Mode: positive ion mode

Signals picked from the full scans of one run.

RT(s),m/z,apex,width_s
862,141.984,3.8e1,11
862,243.886,3.4e1,7
862,186.976,3.3e1,4
862,223.988,2.1e1,17
863,145.952,2.4e1,5
863,482.416,2.1e1,6
863,140.992,3.9e1,11
864,243.881,3.4e1,6
865,541.186,7.9e1,5
865,302.972,2.6e1,4
865,756.514,1.9e1,5
865,377.328,1.8e1,5
866,613.211,4.1e1,6
866,141.979,3.8e1,7
866,245.879,2.2e1,9
866,100.013,2.1e1,7
866,113.012,2.3e1,6
866,503.722,1.7e1,5
867,450.295,2.0e1,5
867,158.968,1.9e1,4
867,484.273,3.3e1,5
867,538.191,2.5e1,5
867,1024.447,2.5e1,5
867,115.964,2.3e1,7
868,270.597,6.4e1,6
868,542.182,3.6e1,5
868,536.187,3.1e1,7
868,337.275,2.7e1,5
868,184.987,5.7e1,5
868,616.405,3.9e1,4
868,182.959,3.0e1,8
868,378.356,2.9e1,3
869,145.955,3.0e1,6
869,1025.440,2.4e1,4
869,917.489,2.1e1,8
869,142.990,1.6e1,6
869,512.227,5.7e1,6
869,302.976,5.4e1,4
869,685.115,3.6e1,8
869,100.009,1.8e1,10
869,781.833,1.7e1,4
870,633.414,4.7e1,4
870,988.501,4.3e1,4
870,291.602,3.4e1,6
870,1505.670,2.8e1,6
870,494.210,1.6e1,5
870,290.608,7.8e1,18
870,1024.431,3.5e1,4
870,338.338,2.4e1,5
870,580.213,1.9e1,5
871,352.323,5.7e1,5
871,503.214,5.2e1,6
871,511.719,4.3e1,14
871,502.713,4.2e1,11
871,512.719,2.7e1,10
871,367.189,2.7e1,4
871,782.313,1.8e1,5
871,1122.396,1.6e1,4
871,466.424,2.0e1,5
871,1043.427,1.6e1,6
872,947.509,7.5e1,14
872,1503.704,3.7e1,7
872,685.106,3.4e1,10
872,538.176,2.7e1,6
872,780.316,2.7e1,9
872,968.520,2.3e1,6
872,1121.333,2.1e1,4
872,493.208,3.2e1,9
872,417.234,2.7e1,7
872,780.802,2.6e1,6
872,989.520,2.5e1,6
872,115.966,2.5e1,10
873,639.111,5.7e1,17
873,521.222,3.1e1,7
873,579.188,2.5e1,5
873,528.328,5.6e1,7
873,687.115,2.7e1,6
874,502.214,8.4e1,13
874,270.593,6.9e1,5
874,433.232,4.4e1,8
874,772.510,2.9e1,5
874,338.347,1.8e1,6
874,763.445,8.0e1,6
874,988.498,5.2e1,8
874,786.528,4.5e1,6
874,243.885,4.1e1,4
874,787.509,2.5e1,5
874,600.417,1.9e1,5
874,547.158,1.6e1,6
875,512.220,6.1e1,11
875,967.524,5.9e1,12
875,758.501,4.3e1,6
875,269.092,2.3e1,5
875,723.465,1.6e1,5
875,512.731,2.7e1,7
876,507.251,3.4e1,6
876,521.210,2.7e1,3
876,291.605,3.6e1,3
876,272.096,2.4e1,8
877,1019.444,2.6e1,3
